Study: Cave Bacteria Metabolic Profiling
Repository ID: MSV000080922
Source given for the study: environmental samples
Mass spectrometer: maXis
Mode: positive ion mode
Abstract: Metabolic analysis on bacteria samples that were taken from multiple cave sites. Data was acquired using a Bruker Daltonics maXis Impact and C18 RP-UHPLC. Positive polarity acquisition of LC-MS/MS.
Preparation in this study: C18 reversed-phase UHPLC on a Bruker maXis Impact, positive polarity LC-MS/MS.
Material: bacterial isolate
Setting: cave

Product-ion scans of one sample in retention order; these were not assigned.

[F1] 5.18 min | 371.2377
peak 93.0469 / 198, peak 93.0718 / 110, peak 126.9730 / 107, peak 129.1000 / 204, peak 173.1243 / 171, peak 187.9627 / 149, peak 197.1225 / 106, peak 211.0491 / 117, peak 231.1247 / 129, peak 266.1293 / 228, peak 274.1331 / 152, peak 277.1862 / 113, peak 329.1939 / 246, peak 371.2348 / 999

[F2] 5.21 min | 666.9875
peak 110.0721 / 252, peak 120.0825 / 344, peak 147.0742 / 204, peak 181.0941 / 206, peak 229.1481 / 286, peak 244.1261 / 835, peak 278.1437 / 214, peak 296.1523 / 281, peak 341.1758 / 999, peak 342.1812 / 206, peak 388.1669 / 336, peak 493.2234 / 296, peak 500.2278 / 228, peak 647.2712 / 212

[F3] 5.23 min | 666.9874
peak 84.0446 / 289, peak 120.0796 / 538, peak 147.0731 / 233, peak 157.0620 / 211, peak 244.1262 / 774, peak 266.1206 / 213, peak 269.1016 / 231, peak 278.1512 / 254, peak 285.0970 / 347, peak 341.1773 / 999, peak 342.1805 / 221, peak 377.2177 / 211, peak 395.2215 / 514, peak 412.1845 / 217

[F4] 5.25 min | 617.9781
peak 110.0694 / 277, peak 120.0796 / 335, peak 147.0735 / 224, peak 155.0914 / 187, peak 235.1156 / 188, peak 244.1263 / 999, peak 245.1273 / 237, peak 266.1214 / 243, peak 278.1450 / 259, peak 341.1768 / 743, peak 363.1708 / 267, peak 395.2244 / 197, peak 419.7122 / 178, peak 573.3066 / 169

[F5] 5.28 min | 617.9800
peak 110.0687 / 325, peak 120.0806 / 403, peak 147.0756 / 271, peak 195.1102 / 302, peak 235.1196 / 334, peak 244.1263 / 967, peak 266.1217 / 469, peak 278.1476 / 512, peak 341.1793 / 999, peak 342.1804 / 346, peak 363.1732 / 348, peak 395.2243 / 280, peak 419.7136 / 289, peak 468.2415 / 252

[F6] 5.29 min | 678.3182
peak 116.0708 / 106, peak 183.1481 / 685, peak 184.1505 / 113, peak 211.1416 / 707, peak 212.1452 / 172, peak 229.1522 / 131, peak 240.0399 / 136, peak 258.0491 / 400, peak 325.1259 / 999, peak 326.1296 / 225, peak 326.2025 / 262, peak 353.1211 / 738, peak 354.1205 / 160, peak 450.1728 / 147

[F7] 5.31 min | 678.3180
peak 116.0705 / 77, peak 183.1480 / 691, peak 211.1426 / 487, peak 212.1428 / 100, peak 229.1527 / 77, peak 240.0398 / 139, peak 258.0499 / 334, peak 325.1259 / 999, peak 326.1293 / 180, peak 326.2043 / 236, peak 353.1217 / 617, peak 354.1230 / 184, peak 450.1713 / 131, peak 527.2760 / 85

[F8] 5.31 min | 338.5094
peak 83.0602 / 154, peak 110.0717 / 390, peak 111.0704 / 213, peak 116.0668 / 311, peak 131.0480 / 154, peak 147.1139 / 328, peak 183.1481 / 186, peak 240.0389 / 306, peak 253.0564 / 217, peak 257.0625 / 338, peak 258.0490 / 770, peak 258.1391 / 190, peak 269.0626 / 240, peak 325.1266 / 999

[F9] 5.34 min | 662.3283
peak 110.0703 / 243, peak 120.0785 / 221, peak 147.0764 / 204, peak 155.0905 / 269, peak 244.1277 / 952, peak 245.1319 / 305, peak 252.0786 / 232, peak 269.1076 / 302, peak 278.1490 / 286, peak 296.1599 / 213, peak 341.1787 / 999, peak 342.1827 / 192, peak 363.1729 / 210, peak 485.7296 / 263

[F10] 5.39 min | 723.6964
peak 120.0798 / 597, peak 195.1131 / 489, peak 205.1212 / 464, peak 278.1437 / 296, peak 323.1700 / 373, peak 363.1736 / 282, peak 395.2339 / 332, peak 397.1619 / 454, peak 509.2669 / 309, peak 527.2823 / 999, peak 528.2741 / 278, peak 623.8099 / 452, peak 673.3370 / 394, peak 682.3542 / 315

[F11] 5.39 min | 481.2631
peak 97.8652 / 81, peak 129.0987 / 98, peak 130.0872 / 114, peak 140.0706 / 88, peak 161.0969 / 113, peak 172.1142 / 87, peak 173.1293 / 106, peak 188.0707 / 225, peak 197.1090 / 120, peak 200.0221 / 74, peak 229.1509 / 76, peak 319.1042 / 74, peak 339.2076 / 74, peak 481.2588 / 999

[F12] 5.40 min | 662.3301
peak 110.0699 / 311, peak 120.0799 / 299, peak 147.0773 / 228, peak 181.0939 / 182, peak 195.1109 / 180, peak 207.1228 / 192, peak 235.1160 / 251, peak 244.1293 / 999, peak 245.1272 / 284, peak 278.1476 / 238, peak 296.1600 / 194, peak 341.1797 / 840, peak 395.2268 / 259, peak 397.1626 / 291

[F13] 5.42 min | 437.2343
peak 110.0704 / 215, peak 120.0828 / 171, peak 129.1048 / 207, peak 130.0667 / 225, peak 144.0566 / 152, peak 181.0946 / 173, peak 184.0719 / 134, peak 211.1409 / 154, peak 233.1868 / 165, peak 313.1673 / 145, peak 345.2242 / 131, peak 363.1687 / 160, peak 387.1602 / 137, peak 437.2325 / 999

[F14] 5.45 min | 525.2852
peak 84.9631 / 99, peak 104.0566 / 136, peak 110.0706 / 205, peak 155.0914 / 136, peak 167.0816 / 121, peak 168.1780 / 168, peak 203.1046 / 136, peak 209.1149 / 93, peak 215.1409 / 136, peak 235.1249 / 92, peak 280.1430 / 154, peak 282.2613 / 101, peak 460.0735 / 92, peak 525.2888 / 999

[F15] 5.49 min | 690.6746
peak 106.0471 / 227, peak 120.0799 / 278, peak 195.1148 / 411, peak 226.1195 / 317, peak 235.1204 / 347, peak 269.1085 / 322, peak 278.1462 / 251, peak 296.1600 / 221, peak 314.1340 / 326, peak 323.1722 / 514, peak 331.1635 / 475, peak 395.2274 / 409, peak 428.2126 / 999, peak 682.3465 / 292

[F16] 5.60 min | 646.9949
peak 120.0812 / 484, peak 155.0916 / 362, peak 195.1133 / 416, peak 217.0809 / 319, peak 226.1169 / 534, peak 266.1226 / 642, peak 278.1479 / 562, peak 315.1503 / 347, peak 331.1606 / 636, peak 363.1758 / 533, peak 395.2280 / 342, peak 419.7202 / 511, peak 428.2125 / 999, peak 616.8227 / 317

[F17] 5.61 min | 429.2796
peak 107.0874 / 128, peak 133.0634 / 275, peak 136.9346 / 94, peak 158.0969 / 95, peak 159.0856 / 137, peak 173.0957 / 95, peak 212.0899 / 120, peak 237.1281 / 115, peak 251.1126 / 104, peak 271.8917 / 99, peak 323.2194 / 106, peak 387.2342 / 162, peak 394.8327 / 96, peak 429.2805 / 999

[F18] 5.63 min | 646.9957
peak 120.0813 / 371, peak 155.0912 / 346, peak 212.1395 / 343, peak 226.1197 / 413, peak 234.1079 / 430, peak 235.1167 / 629, peak 266.1253 / 602, peak 278.1489 / 359, peak 331.1614 / 527, peak 363.1725 / 481, peak 367.2358 / 342, peak 419.7178 / 358, peak 428.2129 / 999, peak 628.2976 / 357

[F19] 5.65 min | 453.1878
peak 129.1015 / 191, peak 159.0458 / 198, peak 168.1095 / 225, peak 183.1497 / 213, peak 188.0786 / 250, peak 198.1857 / 191, peak 217.1336 / 262, peak 246.1435 / 189, peak 253.1441 / 189, peak 266.1183 / 189, peak 277.1546 / 277, peak 341.2344 / 269, peak 451.2080 / 419, peak 453.1882 / 999

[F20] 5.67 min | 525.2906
peak 86.0950 / 86, peak 109.0673 / 78, peak 147.1101 / 99, peak 172.0974 / 114, peak 182.0842 / 171, peak 197.1265 / 97, peak 208.1728 / 76, peak 211.1425 / 82, peak 246.0271 / 124, peak 247.0300 / 89, peak 254.1004 / 71, peak 283.0971 / 85, peak 483.1234 / 71, peak 525.2856 / 999

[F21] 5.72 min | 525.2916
peak 112.0902 / 85, peak 129.1017 / 101, peak 221.1086 / 86, peak 248.1179 / 87, peak 295.2188 / 87, peak 299.1734 / 130, peak 321.7574 / 84, peak 331.1492 / 101, peak 357.2137 / 89, peak 357.2399 / 102, peak 381.1519 / 92, peak 385.4626 / 84, peak 433.8211 / 82, peak 525.2883 / 999

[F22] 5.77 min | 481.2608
peak 83.0609 / 102, peak 86.1103 / 89, peak 98.0963 / 155, peak 110.0704 / 140, peak 172.0958 / 120, peak 188.1086 / 85, peak 268.1165 / 117, peak 271.0995 / 81, peak 310.2725 / 136, peak 325.6512 / 101, peak 363.1430 / 109, peak 394.8730 / 89, peak 412.2185 / 84, peak 481.2620 / 999

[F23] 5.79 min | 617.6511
peak 120.0806 / 193, peak 129.1018 / 162, peak 167.1133 / 200, peak 199.1051 / 197, peak 235.1193 / 482, peak 244.1287 / 763, peak 266.1263 / 277, peak 278.1501 / 244, peak 296.1621 / 184, peak 341.1814 / 999, peak 342.1848 / 200, peak 363.1763 / 225, peak 419.7268 / 228, peak 558.2844 / 166

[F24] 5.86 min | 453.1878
peak 84.0812 / 126, peak 97.1042 / 131, peak 110.0707 / 211, peak 129.1019 / 166, peak 130.0629 / 281, peak 140.0344 / 123, peak 155.0900 / 140, peak 159.0847 / 164, peak 183.1458 / 150, peak 249.1097 / 134, peak 319.1165 / 158, peak 397.2231 / 140, peak 451.2207 / 188, peak 453.1886 / 999

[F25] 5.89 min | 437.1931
peak 85.0805 / 102, peak 110.0709 / 125, peak 110.9763 / 109, peak 130.0853 / 263, peak 166.0557 / 131, peak 211.1453 / 103, peak 212.0897 / 229, peak 231.0936 / 128, peak 249.1092 / 158, peak 250.1302 / 112, peak 296.6990 / 111, peak 300.1398 / 108, peak 303.1229 / 247, peak 437.1930 / 999

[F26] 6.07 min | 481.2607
peak 101.0715 / 62, peak 104.0609 / 62, peak 158.1075 / 72, peak 172.0973 / 204, peak 189.0507 / 63, peak 189.1136 / 71, peak 217.1152 / 75, peak 249.1093 / 101, peak 254.1001 / 140, peak 255.1093 / 62, peak 292.1797 / 69, peak 302.1476 / 67, peak 397.1324 / 90, peak 481.2617 / 999

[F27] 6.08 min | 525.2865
peak 87.0498 / 112, peak 129.1006 / 93, peak 130.0647 / 90, peak 159.0909 / 100, peak 172.1039 / 130, peak 193.9553 / 87, peak 243.0941 / 92, peak 244.1304 / 100, peak 266.1315 / 205, peak 267.1305 / 139, peak 272.9525 / 89, peak 297.1719 / 115, peak 359.1432 / 112, peak 525.2901 / 999

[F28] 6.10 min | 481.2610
peak 84.0861 / 114, peak 108.9721 / 85, peak 172.0969 / 221, peak 174.1047 / 85, peak 235.1192 / 128, peak 243.0260 / 87, peak 250.9766 / 83, peak 254.0997 / 200, peak 271.1067 / 107, peak 308.1444 / 94, peak 340.2062 / 85, peak 354.2541 / 85, peak 389.1748 / 85, peak 481.2628 / 999

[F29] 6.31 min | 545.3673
peak 87.0446 / 89, peak 111.0760 / 49, peak 116.0675 / 39, peak 142.0840 / 45, peak 184.0689 / 53, peak 198.9987 / 44, peak 217.1155 / 39, peak 317.1491 / 97, peak 323.1618 / 55, peak 335.1536 / 108, peak 403.1331 / 50, peak 413.1646 / 44, peak 459.5297 / 42, peak 545.3681 / 999

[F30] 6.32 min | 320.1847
peak 84.0843 / 213, peak 87.0419 / 235, peak 118.9346 / 188, peak 138.1008 / 181, peak 256.0630 / 333, peak 262.0806 / 218, peak 263.1300 / 244, peak 279.0886 / 483, peak 280.0966 / 326, peak 281.1472 / 218, peak 297.1011 / 246, peak 299.1528 / 202, peak 317.1425 / 999, peak 318.1482 / 235

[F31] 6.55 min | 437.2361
peak 86.0940 / 127, peak 98.0587 / 127, peak 128.1418 / 124, peak 147.1058 / 136, peak 150.0570 / 125, peak 171.0002 / 120, peak 183.1531 / 125, peak 212.0952 / 132, peak 220.1753 / 119, peak 317.2061 / 143, peak 345.1891 / 125, peak 391.1423 / 175, peak 430.2224 / 132, peak 437.2356 / 999

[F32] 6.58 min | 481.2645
peak 79.0598 / 82, peak 102.0552 / 70, peak 112.0755 / 64, peak 153.0867 / 65, peak 172.0979 / 95, peak 183.1504 / 70, peak 212.0939 / 86, peak 239.1128 / 117, peak 254.0975 / 89, peak 261.0461 / 71, peak 328.9752 / 77, peak 336.2037 / 67, peak 338.6612 / 69, peak 481.2623 / 999

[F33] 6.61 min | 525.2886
peak 97.0299 / 94, peak 110.0716 / 84, peak 125.0308 / 88, peak 148.1176 / 88, peak 164.9205 / 93, peak 238.0809 / 86, peak 254.0976 / 115, peak 263.1247 / 91, peak 285.1115 / 83, peak 294.1914 / 101, peak 314.1437 / 101, peak 406.6726 / 107, peak 422.1502 / 93, peak 525.2901 / 999

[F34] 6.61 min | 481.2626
peak 86.0976 / 70, peak 86.1105 / 74, peak 87.0436 / 93, peak 88.0489 / 72, peak 110.0809 / 96, peak 114.0580 / 72, peak 172.0988 / 200, peak 196.1124 / 71, peak 201.1551 / 85, peak 212.0921 / 153, peak 254.1020 / 85, peak 322.2566 / 79, peak 336.2325 / 99, peak 481.2628 / 999

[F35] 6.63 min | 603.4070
peak 77.0103 / 67, peak 87.0944 / 73, peak 131.0788 / 54, peak 139.0856 / 53, peak 270.9899 / 68, peak 283.8636 / 52, peak 297.8673 / 56, peak 333.1915 / 52, peak 346.0194 / 52, peak 462.3022 / 52, peak 487.1957 / 53, peak 545.7460 / 54, peak 601.2598 / 156, peak 603.4089 / 999

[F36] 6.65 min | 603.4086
peak 119.0079 / 102, peak 203.1472 / 108, peak 211.0652 / 96, peak 228.1624 / 90, peak 313.2664 / 93, peak 333.2035 / 175, peak 363.1581 / 115, peak 387.4387 / 101, peak 455.2388 / 112, peak 487.2308 / 101, peak 535.1957 / 90, peak 600.8162 / 92, peak 601.2607 / 425, peak 603.4114 / 999

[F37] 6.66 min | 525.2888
peak 86.0974 / 136, peak 110.0722 / 125, peak 120.0576 / 70, peak 170.1041 / 58, peak 172.0969 / 85, peak 184.0680 / 107, peak 197.1293 / 57, peak 227.7812 / 61, peak 254.0992 / 55, peak 269.0448 / 61, peak 270.1545 / 61, peak 354.0150 / 57, peak 417.7336 / 77, peak 525.2875 / 999

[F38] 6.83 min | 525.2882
peak 98.9800 / 89, peak 105.1343 / 87, peak 125.0018 / 83, peak 163.1129 / 85, peak 175.0107 / 79, peak 249.1627 / 87, peak 252.2125 / 80, peak 258.1152 / 106, peak 284.1288 / 84, peak 380.7039 / 79, peak 496.3080 / 79, peak 504.6549 / 105, peak 523.6890 / 84, peak 525.2897 / 999

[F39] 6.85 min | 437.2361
peak 97.1024 / 92, peak 137.0585 / 71, peak 152.0137 / 94, peak 155.9927 / 69, peak 169.1001 / 76, peak 184.0877 / 70, peak 237.0179 / 78, peak 240.1004 / 70, peak 243.0800 / 78, peak 313.2169 / 69, peak 333.2516 / 72, peak 373.1748 / 71, peak 396.2024 / 68, peak 437.2360 / 999

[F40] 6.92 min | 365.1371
peak 94.0648 / 87, peak 109.1030 / 109, peak 130.0863 / 87, peak 163.1146 / 105, peak 190.1227 / 135, peak 191.1281 / 111, peak 208.1319 / 92, peak 243.0951 / 219, peak 267.1088 / 145, peak 275.1362 / 103, peak 310.0804 / 87, peak 325.2129 / 95, peak 349.0736 / 88, peak 365.1356 / 999

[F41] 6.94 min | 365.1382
peak 95.0818 / 64, peak 96.0905 / 71, peak 105.0337 / 145, peak 119.0894 / 92, peak 156.0523 / 62, peak 157.1120 / 64, peak 168.9555 / 66, peak 181.1223 / 108, peak 239.8911 / 70, peak 275.1478 / 95, peak 297.1937 / 66, peak 319.2664 / 66, peak 346.9604 / 63, peak 365.1381 / 999

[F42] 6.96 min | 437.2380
peak 86.0958 / 74, peak 95.0547 / 62, peak 151.1230 / 74, peak 163.0776 / 64, peak 172.0982 / 76, peak 179.1640 / 70, peak 185.0779 / 76, peak 230.0677 / 63, peak 238.9745 / 67, peak 261.2003 / 108, peak 287.1225 / 69, peak 323.1103 / 66, peak 338.2954 / 70, peak 437.2391 / 999

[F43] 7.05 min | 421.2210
peak 87.0469 / 69, peak 171.1172 / 63, peak 176.0907 / 59, peak 198.0911 / 69, peak 241.0439 / 72, peak 249.1821 / 58, peak 267.1104 / 93, peak 281.1615 / 60, peak 320.2188 / 64, peak 324.9745 / 59, peak 345.2484 / 57, peak 362.2319 / 69, peak 364.1614 / 58, peak 421.2208 / 999

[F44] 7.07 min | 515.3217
peak 105.0753 / 99, peak 133.0598 / 75, peak 156.0100 / 94, peak 165.0100 / 75, peak 172.1024 / 100, peak 179.1506 / 82, peak 182.1268 / 78, peak 205.1444 / 82, peak 212.7644 / 75, peak 217.1369 / 100, peak 225.0480 / 80, peak 233.1930 / 127, peak 235.1487 / 101, peak 515.3217 / 999

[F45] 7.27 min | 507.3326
peak 104.0531 / 23, peak 141.0530 / 28, peak 142.0620 / 50, peak 156.0776 / 29, peak 159.0842 / 23, peak 167.0285 / 25, peak 176.1491 / 26, peak 239.0333 / 26, peak 268.0070 / 23, peak 301.1469 / 36, peak 371.1600 / 24, peak 413.2178 / 24, peak 435.2253 / 23, peak 507.3318 / 999

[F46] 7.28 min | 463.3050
peak 127.0351 / 49, peak 158.9990 / 35, peak 179.0525 / 32, peak 185.1248 / 36, peak 186.0845 / 43, peak 199.0933 / 44, peak 211.0143 / 35, peak 215.0887 / 63, peak 273.0617 / 33, peak 337.1624 / 105, peak 347.2027 / 33, peak 453.2498 / 32, peak 461.2804 / 32, peak 463.3052 / 999

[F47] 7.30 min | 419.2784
peak 97.0790 / 41, peak 99.0396 / 47, peak 111.0405 / 41, peak 141.0670 / 36, peak 155.0693 / 40, peak 165.0382 / 48, peak 207.0595 / 36, peak 231.2180 / 39, peak 292.1226 / 40, peak 293.1332 / 123, peak 294.1395 / 38, peak 363.1661 / 61, peak 377.1409 / 46, peak 419.2770 / 999

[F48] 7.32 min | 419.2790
peak 80.0509 / 60, peak 101.0597 / 54, peak 115.0411 / 52, peak 140.0701 / 51, peak 142.0580 / 97, peak 158.0791 / 60, peak 171.0659 / 63, peak 174.1050 / 58, peak 182.9811 / 52, peak 253.9966 / 56, peak 293.1373 / 145, peak 319.1847 / 72, peak 363.2087 / 55, peak 419.2768 / 999

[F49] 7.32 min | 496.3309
peak 158.9624 / 67, peak 175.1137 / 69, peak 178.9672 / 70, peak 261.1490 / 77, peak 269.2155 / 69, peak 275.1281 / 89, peak 298.0263 / 68, peak 301.1421 / 100, peak 322.1660 / 95, peak 327.2990 / 74, peak 437.2451 / 77, peak 479.2558 / 84, peak 493.2778 / 87, peak 496.3311 / 999

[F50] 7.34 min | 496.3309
peak 87.0484 / 104, peak 115.9833 / 94, peak 159.0215 / 98, peak 172.0972 / 249, peak 184.0718 / 95, peak 237.1958 / 94, peak 268.1241 / 94, peak 322.1637 / 450, peak 323.1669 / 95, peak 371.3268 / 113, peak 389.2556 / 113, peak 437.2311 / 141, peak 494.3096 / 145, peak 496.3327 / 999

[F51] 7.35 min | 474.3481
peak 61.9528 / 164, peak 115.0774 / 173, peak 117.0936 / 152, peak 158.0929 / 159, peak 173.1360 / 234, peak 208.8253 / 155, peak 213.0722 / 157, peak 239.1069 / 155, peak 305.1654 / 184, peak 343.1649 / 159, peak 430.3095 / 187, peak 459.2916 / 196, peak 472.8479 / 150, peak 474.3501 / 999

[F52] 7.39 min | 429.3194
peak 83.0865 / 75, peak 90.9771 / 66, peak 109.1050 / 67, peak 166.1021 / 76, peak 172.0979 / 86, peak 175.9166 / 67, peak 244.1461 / 66, peak 255.8053 / 68, peak 269.1433 / 69, peak 315.1876 / 71, peak 324.3655 / 102, peak 325.3400 / 66, peak 343.2416 / 78, peak 429.3203 / 999

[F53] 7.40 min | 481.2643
peak 80.9639 / 91, peak 142.1264 / 76, peak 172.0971 / 97, peak 182.1534 / 82, peak 301.1479 / 89, peak 309.1290 / 76, peak 346.2443 / 110, peak 363.2457 / 78, peak 367.1356 / 70, peak 401.7924 / 70, peak 415.2474 / 73, peak 417.3140 / 98, peak 479.2389 / 82, peak 481.2637 / 999

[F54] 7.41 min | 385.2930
peak 109.1048 / 215, peak 122.1119 / 129, peak 125.1107 / 160, peak 133.0711 / 158, peak 133.1032 / 137, peak 162.9910 / 124, peak 171.0701 / 154, peak 273.2152 / 137, peak 283.0474 / 154, peak 285.1113 / 133, peak 341.2921 / 135, peak 345.2389 / 188, peak 380.2462 / 139, peak 385.2921 / 999

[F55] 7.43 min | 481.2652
peak 113.0645 / 70, peak 114.0622 / 59, peak 129.0569 / 74, peak 172.0977 / 146, peak 212.2311 / 61, peak 254.1024 / 80, peak 264.2092 / 61, peak 329.0505 / 60, peak 345.2395 / 99, peak 369.1477 / 71, peak 401.2351 / 58, peak 420.2654 / 70, peak 421.2632 / 62, peak 481.2644 / 999

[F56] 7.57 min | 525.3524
peak 99.0831 / 49, peak 133.0852 / 56, peak 171.9870 / 40, peak 172.0976 / 44, peak 242.1658 / 42, peak 255.1607 / 68, peak 289.3535 / 39, peak 297.2401 / 72, peak 301.1459 / 56, peak 371.1926 / 40, peak 447.3003 / 50, peak 505.3552 / 58, peak 522.6036 / 85, peak 525.3513 / 999

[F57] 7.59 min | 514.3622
peak 87.0447 / 156, peak 117.0907 / 352, peak 233.1718 / 205, peak 313.1989 / 232, peak 329.2002 / 162, peak 331.2091 / 339, peak 371.2437 / 315, peak 376.2537 / 205, peak 389.2546 / 999, peak 430.2765 / 179, peak 447.2964 / 518, peak 448.3013 / 232, peak 488.3244 / 201, peak 505.3411 / 571

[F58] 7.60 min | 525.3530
peak 120.0886 / 36, peak 133.0846 / 46, peak 135.1363 / 31, peak 163.0118 / 26, peak 186.1163 / 30, peak 197.1413 / 36, peak 297.2402 / 31, peak 301.1672 / 28, peak 313.2020 / 30, peak 371.2426 / 32, peak 389.2462 / 34, peak 482.7021 / 27, peak 523.2763 / 30, peak 525.3514 / 999

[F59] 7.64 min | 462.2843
peak 134.0984 / 63, peak 150.1282 / 75, peak 151.1109 / 75, peak 162.1262 / 73, peak 163.1111 / 61, peak 181.1236 / 343, peak 208.1335 / 254, peak 226.1461 / 175, peak 290.1353 / 94, peak 291.1389 / 73, peak 350.1577 / 205, peak 402.2630 / 212, peak 403.2638 / 128, peak 462.2852 / 999

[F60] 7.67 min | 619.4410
peak 109.0657 / 39, peak 120.0821 / 81, peak 148.9803 / 35, peak 172.0961 / 39, peak 249.0973 / 35, peak 268.9904 / 34, peak 282.2393 / 35, peak 327.2255 / 39, peak 341.1871 / 37, peak 376.2482 / 63, peak 477.9872 / 52, peak 540.0048 / 83, peak 560.3704 / 35, peak 619.4413 / 999

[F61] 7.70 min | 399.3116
peak 87.0439 / 72, peak 140.1078 / 75, peak 151.0816 / 71, peak 175.1243 / 70, peak 221.0554 / 66, peak 233.1537 / 69, peak 233.9071 / 72, peak 237.2265 / 73, peak 283.2624 / 74, peak 337.2181 / 70, peak 341.2124 / 109, peak 343.2216 / 135, peak 397.2373 / 96, peak 399.3112 / 999

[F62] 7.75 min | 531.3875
peak 82.9472 / 60, peak 120.9884 / 62, peak 143.0905 / 62, peak 170.0762 / 61, peak 172.0967 / 91, peak 190.1604 / 56, peak 254.1052 / 77, peak 254.1518 / 55, peak 281.1384 / 62, peak 294.1407 / 56, peak 305.2327 / 67, peak 365.1898 / 54, peak 394.8625 / 58, peak 531.3885 / 999

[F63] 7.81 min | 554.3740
peak 175.1308 / 37, peak 179.0737 / 31, peak 216.9518 / 30, peak 244.1351 / 62, peak 301.1358 / 35, peak 308.1492 / 126, peak 351.1463 / 33, peak 388.2704 / 29, peak 447.3025 / 52, peak 451.3092 / 31, peak 469.3429 / 33, peak 505.3509 / 32, peak 529.3662 / 34, peak 554.3728 / 999

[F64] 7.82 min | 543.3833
peak 117.0918 / 214, peak 175.1329 / 197, peak 213.1070 / 128, peak 313.1960 / 433, peak 331.2140 / 137, peak 371.2381 / 120, peak 387.2401 / 254, peak 389.2519 / 999, peak 390.2563 / 276, peak 447.2932 / 601, peak 487.3250 / 145, peak 505.3343 / 467, peak 506.3431 / 134, peak 523.2849 / 259

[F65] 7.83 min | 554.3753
peak 117.0939 / 19, peak 147.0835 / 21, peak 195.0953 / 20, peak 234.1503 / 34, peak 244.1287 / 20, peak 270.0087 / 20, peak 281.1743 / 20, peak 290.1404 / 24, peak 301.1382 / 22, peak 308.1479 / 36, peak 447.2889 / 25, peak 505.3417 / 41, peak 549.5442 / 24, peak 554.3742 / 999

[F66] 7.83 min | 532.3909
peak 87.0453 / 204, peak 93.8839 / 229, peak 122.1099 / 193, peak 157.1261 / 201, peak 166.0485 / 187, peak 172.0947 / 255, peak 190.1378 / 224, peak 220.1431 / 193, peak 254.1013 / 336, peak 255.1117 / 185, peak 345.2383 / 196, peak 377.2066 / 229, peak 530.3091 / 235, peak 532.3933 / 999

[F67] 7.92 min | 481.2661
peak 149.0582 / 57, peak 160.1290 / 75, peak 172.0979 / 141, peak 195.0677 / 54, peak 199.1130 / 83, peak 223.0729 / 88, peak 223.2124 / 53, peak 252.1318 / 56, peak 282.0561 / 69, peak 337.1892 / 55, peak 343.2267 / 101, peak 345.1787 / 73, peak 356.0769 / 60, peak 481.2645 / 999

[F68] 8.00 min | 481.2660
peak 125.1046 / 51, peak 132.9891 / 59, peak 158.0831 / 61, peak 172.1012 / 51, peak 194.1555 / 57, peak 204.1185 / 48, peak 265.1545 / 56, peak 297.9377 / 61, peak 315.1973 / 51, peak 364.1761 / 48, peak 372.9802 / 62, peak 466.2197 / 51, peak 479.2648 / 60, peak 481.2633 / 999

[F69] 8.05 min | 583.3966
peak 109.0991 / 28, peak 117.0956 / 35, peak 133.0854 / 38, peak 162.9120 / 31, peak 175.0036 / 30, peak 182.8954 / 30, peak 303.1240 / 31, peak 324.9325 / 30, peak 379.6977 / 29, peak 389.2535 / 42, peak 391.2614 / 28, peak 447.2972 / 64, peak 580.6351 / 30, peak 583.3948 / 999

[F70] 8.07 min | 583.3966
peak 117.1039 / 21, peak 151.0772 / 21, peak 157.1002 / 21, peak 177.1163 / 23, peak 211.0947 / 34, peak 282.1703 / 23, peak 313.2068 / 26, peak 331.2099 / 21, peak 371.2336 / 35, peak 382.8500 / 23, peak 389.2545 / 22, peak 447.3021 / 64, peak 479.3486 / 23, peak 583.3980 / 999

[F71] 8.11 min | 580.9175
peak 172.1042 / 250, peak 211.0977 / 999, peak 212.1008 / 187, peak 220.0787 / 190, peak 226.9075 / 221, peak 313.1972 / 224, peak 389.2544 / 401, peak 445.2693 / 216, peak 447.2942 / 322, peak 448.2993 / 240, peak 505.3395 / 327, peak 562.3621 / 322, peak 563.3965 / 200, peak 579.3558 / 535

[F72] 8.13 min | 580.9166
peak 117.0910 / 618, peak 153.1240 / 423, peak 211.1023 / 473, peak 212.1035 / 398, peak 254.1000 / 642, peak 301.1459 / 601, peak 312.2698 / 357, peak 313.1987 / 485, peak 331.2132 / 386, peak 447.2995 / 999, peak 448.2949 / 323, peak 505.3382 / 473, peak 545.3684 / 431, peak 579.3517 / 825

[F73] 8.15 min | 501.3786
peak 148.0600 / 32, peak 186.1134 / 30, peak 207.2601 / 33, peak 213.1131 / 28, peak 219.0641 / 32, peak 222.0883 / 28, peak 224.0537 / 36, peak 301.2786 / 29, peak 307.0194 / 28, peak 328.2337 / 46, peak 328.8606 / 31, peak 363.4481 / 28, peak 384.3482 / 29, peak 501.3790 / 999

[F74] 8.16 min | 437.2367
peak 83.0451 / 61, peak 97.1007 / 68, peak 141.9635 / 58, peak 172.0987 / 64, peak 184.8915 / 95, peak 191.1233 / 65, peak 198.0833 / 64, peak 199.0300 / 56, peak 219.9429 / 60, peak 252.8737 / 60, peak 295.1871 / 59, peak 349.2124 / 59, peak 354.3537 / 62, peak 437.2376 / 999

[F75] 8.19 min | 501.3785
peak 114.9731 / 107, peak 133.0648 / 95, peak 151.0843 / 104, peak 169.0903 / 110, peak 169.9884 / 90, peak 174.0136 / 121, peak 184.8919 / 142, peak 186.1108 / 93, peak 200.8628 / 92, peak 211.1156 / 102, peak 252.8769 / 129, peak 254.1524 / 112, peak 499.2923 / 136, peak 501.3779 / 999

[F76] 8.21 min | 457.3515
peak 114.0096 / 99, peak 125.0601 / 100, peak 147.9125 / 93, peak 171.1281 / 89, peak 182.0844 / 92, peak 184.8955 / 116, peak 188.0224 / 88, peak 243.0889 / 97, peak 283.2614 / 107, peak 303.0963 / 93, peak 327.2261 / 112, peak 379.0588 / 89, peak 420.3036 / 105, peak 457.3497 / 999

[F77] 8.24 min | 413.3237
peak 83.0470 / 65, peak 115.0563 / 68, peak 132.0875 / 71, peak 137.0590 / 65, peak 139.0794 / 88, peak 148.0505 / 75, peak 154.1195 / 75, peak 183.0622 / 75, peak 195.1374 / 69, peak 214.1302 / 69, peak 303.1865 / 73, peak 303.2626 / 87, peak 327.0767 / 132, peak 413.3254 / 999

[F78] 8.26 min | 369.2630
peak 45.9251 / 107, peak 97.0636 / 96, peak 105.0716 / 105, peak 113.0586 / 140, peak 125.1558 / 103, peak 173.0160 / 98, peak 184.8909 / 155, peak 213.0204 / 100, peak 222.1063 / 169, peak 268.2646 / 100, peak 283.2596 / 103, peak 289.2527 / 112, peak 327.2285 / 210, peak 369.2642 / 999

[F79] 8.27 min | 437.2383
peak 79.9942 / 57, peak 102.0495 / 68, peak 107.0512 / 61, peak 110.9821 / 79, peak 131.0910 / 64, peak 136.0903 / 67, peak 181.1255 / 72, peak 186.1085 / 64, peak 195.7821 / 63, peak 200.1310 / 57, peak 209.0671 / 68, peak 283.2830 / 66, peak 401.0497 / 67, peak 437.2379 / 999

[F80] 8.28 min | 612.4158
peak 53.0510 / 48, peak 101.0600 / 64, peak 147.9586 / 50, peak 149.0584 / 50, peak 162.0669 / 62, peak 172.0996 / 79, peak 184.8944 / 80, peak 200.0889 / 70, peak 331.2302 / 67, peak 383.0209 / 53, peak 389.2587 / 82, peak 428.2637 / 55, peak 447.2960 / 113, peak 612.4164 / 999

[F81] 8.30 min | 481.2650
peak 144.9444 / 66, peak 172.0943 / 126, peak 182.1061 / 69, peak 184.8849 / 106, peak 233.1846 / 73, peak 239.9258 / 74, peak 251.1097 / 75, peak 254.1114 / 80, peak 272.7141 / 87, peak 284.1503 / 69, peak 306.2053 / 76, peak 329.2144 / 72, peak 343.2283 / 166, peak 481.2642 / 999

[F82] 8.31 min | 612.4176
peak 88.0493 / 21, peak 117.0923 / 40, peak 184.8871 / 20, peak 221.1180 / 20, peak 254.1027 / 22, peak 308.1477 / 27, peak 313.1960 / 25, peak 340.9981 / 20, peak 389.2506 / 55, peak 506.3420 / 27, peak 545.3701 / 22, peak 561.9448 / 19, peak 563.3815 / 37, peak 612.4183 / 999

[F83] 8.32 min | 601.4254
peak 117.0919 / 311, peak 157.1015 / 215, peak 163.1122 / 449, peak 219.1754 / 212, peak 267.1227 / 999, peak 313.2001 / 312, peak 323.1873 / 556, peak 331.2103 / 281, peak 389.2529 / 551, peak 447.2997 / 436, peak 448.3019 / 380, peak 505.3387 / 348, peak 506.3512 / 289, peak 563.3775 / 458

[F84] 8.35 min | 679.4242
peak 107.0532 / 55, peak 164.9270 / 53, peak 226.1294 / 54, peak 283.1054 / 54, peak 299.1603 / 55, peak 302.1797 / 66, peak 328.1472 / 59, peak 343.2045 / 52, peak 395.2228 / 55, peak 406.7581 / 56, peak 425.2982 / 80, peak 437.2114 / 86, peak 612.1964 / 52, peak 679.4205 / 999

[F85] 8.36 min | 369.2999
peak 81.0735 / 39, peak 91.0628 / 51, peak 93.0712 / 45, peak 120.9728 / 55, peak 141.0958 / 41, peak 158.0707 / 42, peak 184.8922 / 82, peak 209.1592 / 42, peak 235.9764 / 37, peak 243.0271 / 37, peak 260.1340 / 53, peak 304.2848 / 44, peak 343.2946 / 46, peak 369.2997 / 999

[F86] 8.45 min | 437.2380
peak 115.9672 / 69, peak 156.0658 / 190, peak 158.9565 / 108, peak 183.0432 / 82, peak 185.1091 / 74, peak 212.0957 / 78, peak 219.1241 / 71, peak 220.1720 / 193, peak 293.0513 / 71, peak 319.1606 / 87, peak 364.1722 / 80, peak 398.4898 / 89, peak 435.3140 / 89, peak 437.2395 / 999

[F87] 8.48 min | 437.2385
peak 99.0872 / 65, peak 159.9732 / 78, peak 184.8900 / 151, peak 191.0684 / 76, peak 193.1983 / 65, peak 213.1218 / 62, peak 217.0721 / 61, peak 223.1086 / 60, peak 281.1156 / 71, peak 298.8648 / 60, peak 319.1074 / 76, peak 324.1732 / 59, peak 341.1357 / 65, peak 437.2371 / 999

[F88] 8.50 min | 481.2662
peak 107.0504 / 91, peak 145.0993 / 102, peak 162.1311 / 139, peak 163.1104 / 94, peak 180.1394 / 97, peak 181.1228 / 158, peak 190.1210 / 192, peak 208.1333 / 121, peak 209.1150 / 87, peak 234.1149 / 104, peak 236.1297 / 183, peak 254.1383 / 90, peak 284.8175 / 100, peak 481.2638 / 999

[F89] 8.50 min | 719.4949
peak 172.1010 / 185, peak 184.8903 / 118, peak 206.1286 / 135, peak 252.8960 / 137, peak 328.1332 / 122, peak 349.1756 / 131, peak 468.8763 / 122, peak 473.7701 / 118, peak 562.7462 / 141, peak 575.6504 / 141, peak 578.1235 / 120, peak 584.5651 / 160, peak 716.4680 / 150, peak 719.4999 / 999

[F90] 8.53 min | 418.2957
peak 73.0798 / 120, peak 95.0822 / 113, peak 121.0691 / 113, peak 124.0465 / 110, peak 135.9734 / 162, peak 149.0269 / 118, peak 165.1051 / 108, peak 171.1430 / 111, peak 175.1169 / 130, peak 185.8925 / 113, peak 252.1160 / 108, peak 304.1461 / 184, peak 416.2671 / 126, peak 418.2980 / 999

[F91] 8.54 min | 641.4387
peak 158.0858 / 36, peak 175.1308 / 63, peak 186.1250 / 35, peak 284.8170 / 35, peak 313.2076 / 39, peak 359.0546 / 36, peak 371.2480 / 48, peak 389.2506 / 52, peak 445.2750 / 47, peak 448.2976 / 41, peak 504.3260 / 62, peak 505.3400 / 82, peak 629.3782 / 36, peak 641.4414 / 999
